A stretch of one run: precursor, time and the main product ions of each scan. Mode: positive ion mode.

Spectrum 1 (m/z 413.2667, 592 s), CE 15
m=132.103;h=566,m=184.890;h=396
m=204.104;h=448,m=233.124;h=448
m=236.974;h=430,m=264.879;h=448
m=297.276;h=534,m=310.309;h=637
m=345.128;h=448,m=349.124;h=517
m=368.089;h=999,m=394.964;h=448
m=402.764;h=465,m=413.263;h=723

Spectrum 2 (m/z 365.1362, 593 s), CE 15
m=135.085;h=149,m=142.067;h=168
m=146.083;h=149,m=157.105;h=215
m=170.946;h=215,m=184.110;h=392
m=184.888;h=243,m=185.852;h=205
m=215.026;h=260,m=240.090;h=196
m=285.290;h=364,m=296.144;h=336
m=365.134;h=999

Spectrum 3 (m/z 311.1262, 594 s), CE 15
m=106.920;h=420,m=109.997;h=488
m=123.903;h=999,m=136.122;h=386
m=141.954;h=431,m=163.936;h=715
m=164.992;h=500,m=169.093;h=386
m=192.880;h=443,m=206.865;h=386
m=209.884;h=397,m=210.080;h=420
m=255.738;h=670,m=285.701;h=647

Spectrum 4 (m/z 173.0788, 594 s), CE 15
m=115.056;h=357,m=121.026;h=357
m=128.064;h=404,m=130.069;h=393
m=131.073;h=999,m=158.070;h=690
m=161.098;h=476

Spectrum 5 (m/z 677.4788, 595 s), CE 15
m=135.010;h=124,m=175.037;h=121
m=200.861;h=133,m=216.059;h=136
m=245.825;h=115,m=339.149;h=148
m=359.105;h=133,m=364.932;h=139
m=522.156;h=148,m=568.886;h=139
m=573.511;h=133,m=602.808;h=115
m=651.861;h=142,m=677.472;h=999

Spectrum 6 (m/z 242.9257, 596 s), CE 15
m=124.088;h=372,m=130.071;h=441
m=131.062;h=418,m=135.046;h=372
m=136.084;h=349,m=137.047;h=349
m=144.081;h=349,m=145.089;h=999
m=157.064;h=460,m=159.092;h=418
m=163.102;h=813,m=186.067;h=790
m=204.087;h=581,m=205.106;h=488

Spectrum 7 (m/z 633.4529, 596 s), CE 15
m=226.951;h=233,m=243.847;h=90
m=327.103;h=90,m=345.815;h=87
m=349.275;h=90,m=399.174;h=78
m=421.081;h=78,m=431.822;h=115
m=495.293;h=115,m=530.990;h=84
m=562.673;h=129,m=568.210;h=87
m=573.639;h=87,m=633.458;h=999

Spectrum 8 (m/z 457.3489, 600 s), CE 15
m=146.028;h=131,m=184.890;h=223
m=203.136;h=67,m=283.266;h=73
m=290.833;h=81,m=291.074;h=74
m=291.084;h=72,m=310.065;h=73
m=319.037;h=112,m=320.864;h=73
m=349.180;h=92,m=426.946;h=100
m=440.700;h=73,m=457.354;h=999

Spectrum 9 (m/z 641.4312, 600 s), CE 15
m=175.037;h=9,m=283.264;h=44
m=300.780;h=9,m=311.122;h=10
m=369.111;h=11,m=400.967;h=14
m=491.044;h=10,m=505.668;h=9
m=545.271;h=9,m=585.869;h=18
m=604.909;h=22,m=607.882;h=9
m=615.759;h=13,m=641.432;h=999

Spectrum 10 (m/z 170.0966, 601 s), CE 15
m=106.040;h=177,m=106.065;h=80
m=115.056;h=86,m=117.059;h=126
m=131.075;h=161,m=132.081;h=149
m=143.108;h=86,m=144.085;h=339
m=145.104;h=144,m=150.045;h=115
m=151.053;h=195,m=152.063;h=299
m=168.082;h=143,m=170.098;h=999

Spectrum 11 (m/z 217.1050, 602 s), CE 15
m=106.897;h=369,m=108.922;h=999
m=133.077;h=474,m=134.961;h=476
m=137.088;h=415,m=140.896;h=615
m=146.156;h=430,m=157.843;h=400
m=164.083;h=492,m=175.124;h=384
m=189.833;h=384,m=194.896;h=599
m=200.149;h=446,m=217.104;h=415

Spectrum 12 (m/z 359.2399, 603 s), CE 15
m=110.993;h=40,m=149.021;h=56
m=152.126;h=49,m=193.097;h=101
m=199.251;h=56,m=225.035;h=87
m=249.071;h=47,m=252.106;h=51
m=294.109;h=49,m=300.149;h=56
m=305.099;h=58,m=323.730;h=47
m=335.892;h=56,m=359.240;h=999

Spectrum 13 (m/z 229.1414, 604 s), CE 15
m=103.019;h=522,m=103.055;h=510
m=108.065;h=856,m=112.095;h=422
m=132.078;h=469,m=148.091;h=714
m=160.075;h=999,m=160.090;h=693
m=187.114;h=489,m=189.113;h=652
m=212.150;h=530,m=213.104;h=387
m=215.071;h=489,m=229.143;h=918

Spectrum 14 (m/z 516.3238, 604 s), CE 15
m=112.896;h=323,m=144.931;h=876
m=171.104;h=397,m=191.030;h=999
m=323.124;h=307,m=326.965;h=338
m=332.177;h=353,m=341.096;h=661
m=348.294;h=415,m=367.254;h=507
m=381.121;h=461,m=418.166;h=353
m=443.960;h=461,m=516.329;h=430

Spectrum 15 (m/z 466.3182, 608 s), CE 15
m=107.061;h=179,m=145.104;h=124
m=184.078;h=89,m=200.963;h=94
m=213.051;h=85,m=226.830;h=253
m=245.021;h=124,m=260.820;h=99
m=351.194;h=164,m=378.231;h=179
m=382.187;h=99,m=399.160;h=99
m=399.180;h=89,m=466.319;h=999

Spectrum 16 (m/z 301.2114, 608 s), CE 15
m=110.098;h=295,m=134.004;h=333
m=158.096;h=267,m=174.102;h=267
m=174.130;h=267,m=203.123;h=236
m=212.237;h=392,m=213.241;h=506
m=215.091;h=310,m=220.203;h=267
m=228.124;h=253,m=240.150;h=999
m=260.136;h=253,m=285.034;h=253

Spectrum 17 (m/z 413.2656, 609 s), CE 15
m=149.056;h=564,m=152.974;h=640
m=211.000;h=769,m=212.101;h=538
m=224.126;h=999,m=272.102;h=820
m=277.027;h=922,m=289.171;h=769
m=295.268;h=692,m=296.143;h=615
m=299.171;h=717,m=331.163;h=512
m=375.048;h=820,m=413.264;h=794

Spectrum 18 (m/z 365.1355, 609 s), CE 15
m=111.102;h=396,m=172.109;h=317
m=226.135;h=491,m=231.096;h=571
m=243.098;h=777,m=263.173;h=349
m=265.141;h=349,m=266.117;h=317
m=321.199;h=285,m=323.158;h=650
m=324.320;h=476,m=325.130;h=333
m=326.199;h=317,m=365.137;h=999

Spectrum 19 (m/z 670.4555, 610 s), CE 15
m=136.148;h=22,m=145.858;h=22
m=167.951;h=18,m=240.254;h=23
m=310.327;h=20,m=375.289;h=19
m=400.986;h=19,m=464.705;h=23
m=502.985;h=24,m=509.432;h=20
m=570.636;h=19,m=570.759;h=22
m=650.235;h=22,m=670.454;h=999

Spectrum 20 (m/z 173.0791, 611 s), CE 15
m=118.062;h=280,m=128.048;h=999
m=130.065;h=350,m=131.058;h=473
m=132.083;h=631,m=137.110;h=245
m=149.935;h=333,m=150.047;h=333
m=157.076;h=350,m=161.097;h=754
m=162.089;h=523,m=173.078;h=315

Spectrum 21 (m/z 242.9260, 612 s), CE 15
m=117.071;h=333,m=124.083;h=317
m=134.075;h=999,m=146.073;h=333
m=147.093;h=301,m=157.062;h=301
m=164.062;h=316,m=170.073;h=682
m=183.837;h=491,m=185.057;h=460
m=188.119;h=428,m=203.137;h=444
m=210.124;h=349,m=227.122;h=602

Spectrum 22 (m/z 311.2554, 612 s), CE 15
m=120.963;h=652,m=131.085;h=629
m=136.089;h=510,m=165.142;h=673
m=173.096;h=632,m=178.078;h=387
m=181.929;h=754,m=187.108;h=428
m=189.050;h=489,m=189.116;h=999
m=240.128;h=367,m=268.149;h=364
m=268.181;h=387,m=272.140;h=530

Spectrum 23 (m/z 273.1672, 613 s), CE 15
m=106.063;h=93,m=115.097;h=102
m=133.101;h=67,m=134.047;h=80
m=142.076;h=96,m=148.086;h=84
m=162.128;h=111,m=180.081;h=75
m=196.112;h=190,m=202.157;h=67
m=204.073;h=107,m=217.112;h=151
m=247.091;h=67,m=273.168;h=999

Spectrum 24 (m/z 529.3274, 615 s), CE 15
m=142.082;h=500,m=191.925;h=446
m=241.038;h=446,m=260.823;h=847
m=327.099;h=500,m=327.181;h=446
m=341.165;h=635,m=428.836;h=932
m=479.880;h=554,m=488.424;h=513
m=499.981;h=999,m=500.311;h=635
m=505.404;h=527,m=513.976;h=580

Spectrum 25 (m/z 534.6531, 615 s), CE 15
m=207.004;h=375,m=217.846;h=317
m=218.840;h=307,m=229.127;h=288
m=326.953;h=269,m=343.137;h=269
m=401.130;h=279,m=419.360;h=259
m=453.296;h=471,m=458.200;h=279
m=475.812;h=269,m=480.503;h=259
m=514.651;h=999,m=532.183;h=836

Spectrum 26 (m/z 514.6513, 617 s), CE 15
m=100.936;h=577,m=106.951;h=999
m=162.975;h=433,m=174.940;h=490
m=184.888;h=963,m=186.885;h=545
m=197.080;h=472,m=200.957;h=400
m=222.909;h=636,m=226.955;h=745
m=296.972;h=472,m=305.121;h=436
m=409.182;h=381,m=415.288;h=618

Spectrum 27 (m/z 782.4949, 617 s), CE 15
m=125.000;h=683,m=184.207;h=894
m=262.282;h=666,m=275.138;h=543
m=278.961;h=526,m=288.157;h=543
m=408.751;h=526,m=486.761;h=999
m=519.739;h=631,m=526.962;h=579
m=575.817;h=683,m=656.369;h=579
m=725.454;h=526,m=773.429;h=526

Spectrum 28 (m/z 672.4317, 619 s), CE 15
m=207.878;h=9,m=316.345;h=10
m=324.697;h=11,m=388.206;h=9
m=421.841;h=12,m=477.200;h=13
m=507.285;h=9,m=571.529;h=10
m=611.626;h=9,m=624.485;h=11
m=626.276;h=10,m=640.942;h=10
m=660.228;h=13,m=672.432;h=999

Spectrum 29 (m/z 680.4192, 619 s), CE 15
m=122.927;h=91,m=165.215;h=67
m=174.940;h=140,m=334.173;h=51
m=398.309;h=62,m=438.199;h=95
m=455.546;h=53,m=461.163;h=92
m=508.957;h=58,m=545.848;h=69
m=635.829;h=56,m=650.418;h=181
m=680.412;h=671,m=680.423;h=999

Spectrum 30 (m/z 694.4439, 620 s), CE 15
m=135.003;h=704,m=178.903;h=423
m=205.168;h=563,m=218.035;h=410
m=218.926;h=589,m=311.287;h=845
m=311.299;h=616,m=311.305;h=524
m=402.458;h=525,m=591.812;h=602
m=628.900;h=999,m=646.777;h=692
m=658.415;h=423,m=694.445;h=781

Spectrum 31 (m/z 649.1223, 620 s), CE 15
m=106.951;h=376,m=242.925;h=999
m=334.027;h=376,m=372.861;h=376
m=455.263;h=376,m=502.339;h=330
m=516.692;h=376,m=555.435;h=431
m=571.970;h=330,m=572.151;h=340
m=606.390;h=431,m=607.403;h=521
m=613.346;h=385,m=649.118;h=569

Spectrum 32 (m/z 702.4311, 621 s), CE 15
m=160.972;h=435,m=184.956;h=500
m=198.011;h=451,m=226.953;h=863
m=278.843;h=532,m=350.836;h=709
m=362.924;h=484,m=362.933;h=999
m=419.278;h=548,m=468.795;h=468
m=471.323;h=516,m=533.616;h=435
m=589.519;h=871,m=623.440;h=484

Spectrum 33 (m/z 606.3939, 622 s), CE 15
m=113.941;h=10,m=133.107;h=15
m=134.014;h=11,m=135.074;h=10
m=200.866;h=12,m=269.853;h=9
m=355.069;h=11,m=416.295;h=9
m=435.668;h=9,m=467.750;h=13
m=488.399;h=16,m=559.991;h=10
m=567.030;h=11,m=606.394;h=999

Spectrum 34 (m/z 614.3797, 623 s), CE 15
m=130.154;h=53,m=148.976;h=48
m=158.965;h=58,m=343.126;h=56
m=345.815;h=68,m=415.344;h=81
m=492.703;h=67,m=499.978;h=52
m=549.416;h=67,m=567.027;h=64
m=584.379;h=243,m=584.697;h=49
m=585.874;h=51,m=614.377;h=999

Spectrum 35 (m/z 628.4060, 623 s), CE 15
m=114.893;h=329,m=190.912;h=375
m=200.864;h=999,m=283.067;h=363
m=488.585;h=375,m=499.044;h=341
m=502.826;h=420,m=527.484;h=477
m=571.486;h=409,m=592.273;h=329
m=614.382;h=602,m=616.268;h=704
m=628.400;h=750,m=628.410;h=499

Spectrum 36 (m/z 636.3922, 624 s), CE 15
m=147.119;h=442,m=159.970;h=461
m=201.863;h=461,m=226.950;h=653
m=330.858;h=999,m=341.060;h=557
m=443.186;h=500,m=472.459;h=519
m=524.822;h=807,m=540.449;h=519
m=552.368;h=500,m=578.367;h=788
m=602.425;h=653,m=636.394;h=596

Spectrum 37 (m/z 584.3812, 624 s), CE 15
m=106.951;h=47,m=158.967;h=47
m=218.835;h=54,m=242.922;h=40
m=253.141;h=54,m=335.913;h=51
m=348.120;h=42,m=405.163;h=60
m=454.694;h=54,m=480.961;h=37
m=485.277;h=51,m=523.352;h=40
m=566.833;h=46,m=584.380;h=999

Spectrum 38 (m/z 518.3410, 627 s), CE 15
m=185.786;h=48,m=224.022;h=46
m=244.751;h=39,m=252.294;h=34
m=255.773;h=39,m=296.365;h=33
m=297.943;h=35,m=304.350;h=34
m=336.842;h=39,m=339.092;h=36
m=427.687;h=45,m=451.078;h=43
m=495.559;h=59,m=518.342;h=999

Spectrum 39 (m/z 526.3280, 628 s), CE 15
m=128.954;h=519,m=161.985;h=545
m=177.119;h=164,m=184.891;h=256
m=236.012;h=250,m=244.886;h=250
m=363.895;h=263,m=371.169;h=191
m=458.410;h=164,m=460.206;h=230
m=482.897;h=270,m=496.325;h=999
m=509.338;h=171,m=524.274;h=164

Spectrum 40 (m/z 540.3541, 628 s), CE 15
m=135.005;h=999,m=201.866;h=377
m=327.132;h=410,m=336.836;h=873
m=336.939;h=590,m=337.978;h=753
m=343.754;h=557,m=383.327;h=442
m=397.420;h=360,m=415.266;h=426
m=421.785;h=622,m=441.260;h=622
m=519.349;h=508,m=540.352;h=835

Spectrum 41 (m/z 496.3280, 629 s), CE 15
m=149.051;h=74,m=158.964;h=285
m=186.063;h=66,m=224.029;h=162
m=226.012;h=77,m=234.114;h=88
m=331.687;h=99,m=361.099;h=115
m=382.210;h=71,m=412.249;h=96
m=428.219;h=77,m=429.296;h=77
m=496.321;h=314,m=496.334;h=999

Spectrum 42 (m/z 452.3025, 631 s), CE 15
m=109.102;h=311,m=117.071;h=340
m=145.121;h=252,m=201.217;h=291
m=201.857;h=398,m=202.886;h=243
m=260.810;h=311,m=267.802;h=418
m=271.182;h=301,m=278.040;h=223
m=293.184;h=388,m=394.207;h=262
m=415.361;h=301,m=452.304;h=999

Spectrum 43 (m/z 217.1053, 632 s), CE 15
m=113.063;h=505,m=134.068;h=213
m=135.117;h=247,m=146.096;h=325
m=147.083;h=584,m=151.032;h=247
m=161.021;h=415,m=162.105;h=539
m=163.036;h=211,m=175.098;h=225
m=176.098;h=292,m=179.132;h=460
m=202.099;h=292,m=217.108;h=999

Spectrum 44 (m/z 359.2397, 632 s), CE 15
m=115.012;h=17,m=135.000;h=18
m=159.095;h=21,m=182.895;h=16
m=239.119;h=19,m=251.196;h=18
m=260.203;h=19,m=261.058;h=15
m=272.083;h=31,m=273.274;h=19
m=291.231;h=36,m=314.949;h=24
m=324.361;h=33,m=359.241;h=999

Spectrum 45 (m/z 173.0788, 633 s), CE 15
m=105.045;h=482,m=116.063;h=999
m=118.046;h=366,m=128.045;h=439
m=132.081;h=366,m=134.072;h=461
m=139.035;h=487,m=144.082;h=390
m=145.083;h=439,m=146.082;h=585
m=149.072;h=630,m=157.093;h=487
m=160.093;h=512,m=171.101;h=463

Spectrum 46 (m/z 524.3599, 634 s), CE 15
m=184.888;h=280,m=226.000;h=88
m=231.835;h=117,m=279.753;h=137
m=328.076;h=90,m=362.304;h=94
m=391.408;h=94,m=413.397;h=96
m=415.250;h=117,m=448.024;h=99
m=479.994;h=87,m=522.722;h=88
m=524.353;h=509,m=524.364;h=999

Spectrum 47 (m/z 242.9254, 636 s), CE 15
m=107.061;h=355,m=114.946;h=533
m=133.175;h=488,m=136.085;h=799
m=138.093;h=688,m=142.082;h=422
m=148.089;h=466,m=158.192;h=577
m=159.101;h=444,m=162.114;h=644
m=170.059;h=511,m=187.123;h=999
m=189.065;h=440,m=189.128;h=400

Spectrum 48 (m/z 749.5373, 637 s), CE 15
m=128.955;h=290,m=238.886;h=328
m=242.925;h=999,m=263.061;h=309
m=312.879;h=376,m=351.218;h=396
m=365.975;h=299,m=380.354;h=290
m=428.865;h=348,m=431.190;h=270
m=502.760;h=290,m=536.924;h=328
m=676.803;h=348,m=749.543;h=793

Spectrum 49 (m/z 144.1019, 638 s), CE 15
m=103.954;h=148,m=117.059;h=252
m=121.077;h=260,m=121.965;h=235
m=144.100;h=999

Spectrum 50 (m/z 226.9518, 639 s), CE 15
m=100.958;h=333,m=134.095;h=504
m=134.100;h=405,m=144.843;h=389
m=147.068;h=607,m=147.093;h=372
m=148.086;h=411,m=151.820;h=333
m=162.103;h=586,m=188.084;h=649
m=188.093;h=509,m=200.122;h=999
m=201.975;h=470,m=212.101;h=685

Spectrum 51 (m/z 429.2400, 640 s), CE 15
m=102.092;h=165,m=123.116;h=83
m=136.960;h=111,m=158.963;h=149
m=159.962;h=144,m=271.152;h=93
m=283.266;h=79,m=311.295;h=999
m=325.329;h=162,m=328.223;h=151
m=328.368;h=97,m=365.979;h=90
m=391.214;h=83,m=416.158;h=75

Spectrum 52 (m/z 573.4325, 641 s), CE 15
m=106.951;h=95,m=107.950;h=80
m=187.077;h=88,m=191.031;h=95
m=216.836;h=117,m=218.947;h=142
m=227.169;h=113,m=317.997;h=84
m=358.746;h=179,m=373.130;h=91
m=420.766;h=88,m=450.210;h=117
m=506.028;h=142,m=573.430;h=999

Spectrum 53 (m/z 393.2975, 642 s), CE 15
m=140.824;h=41,m=188.803;h=46
m=198.780;h=39,m=227.094;h=49
m=239.893;h=60,m=255.752;h=41
m=267.281;h=39,m=280.936;h=42
m=281.177;h=83,m=315.885;h=42
m=336.309;h=60,m=345.060;h=39
m=369.205;h=45,m=393.298;h=999

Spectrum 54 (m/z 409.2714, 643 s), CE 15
m=122.142;h=500,m=187.054;h=908
m=189.017;h=431,m=212.072;h=545
m=216.834;h=545,m=223.036;h=976
m=277.102;h=659,m=278.182;h=431
m=283.745;h=386,m=335.107;h=386
m=344.134;h=636,m=363.358;h=590
m=373.818;h=522,m=406.964;h=999

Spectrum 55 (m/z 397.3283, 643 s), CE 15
m=141.902;h=158,m=142.938;h=159
m=149.108;h=484,m=213.057;h=159
m=214.155;h=166,m=221.866;h=563
m=253.149;h=293,m=327.817;h=159
m=328.118;h=166,m=335.981;h=198
m=357.797;h=214,m=371.337;h=373
m=385.283;h=270,m=397.329;h=999

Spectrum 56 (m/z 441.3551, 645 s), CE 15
m=142.942;h=160,m=202.854;h=80
m=222.014;h=101,m=222.908;h=117
m=251.029;h=75,m=311.290;h=128
m=336.085;h=155,m=337.195;h=224
m=369.289;h=144,m=400.260;h=80
m=400.884;h=80,m=401.241;h=133
m=441.358;h=999

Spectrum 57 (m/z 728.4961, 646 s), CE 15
m=255.251;h=154,m=282.030;h=147
m=333.001;h=217,m=388.866;h=189
m=466.219;h=314,m=480.844;h=161
m=482.123;h=147,m=488.896;h=161
m=532.653;h=161,m=655.437;h=182
m=663.504;h=196,m=667.961;h=147
m=715.277;h=252,m=728.497;h=999

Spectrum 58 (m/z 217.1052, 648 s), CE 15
m=108.056;h=478,m=120.981;h=326
m=121.102;h=413,m=124.085;h=413
m=129.073;h=739,m=134.097;h=847
m=139.925;h=604,m=150.101;h=630
m=153.096;h=560,m=154.970;h=326
m=162.100;h=369,m=176.038;h=326
m=188.067;h=391,m=217.108;h=999

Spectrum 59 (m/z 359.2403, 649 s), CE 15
m=152.934;h=24,m=218.114;h=19
m=222.040;h=43,m=225.010;h=27
m=227.214;h=20,m=260.147;h=25
m=268.210;h=30,m=272.154;h=19
m=292.141;h=28,m=307.696;h=24
m=343.162;h=24,m=344.258;h=28
m=345.055;h=24,m=359.240;h=999

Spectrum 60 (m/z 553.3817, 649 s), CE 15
m=174.009;h=26,m=180.902;h=38
m=200.137;h=26,m=200.864;h=40
m=407.963;h=36,m=438.190;h=27
m=447.181;h=45,m=473.293;h=35
m=494.750;h=30,m=507.297;h=51
m=507.437;h=29,m=518.703;h=33
m=532.500;h=59,m=553.380;h=999

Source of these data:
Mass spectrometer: Waters SYNAPT G2-S
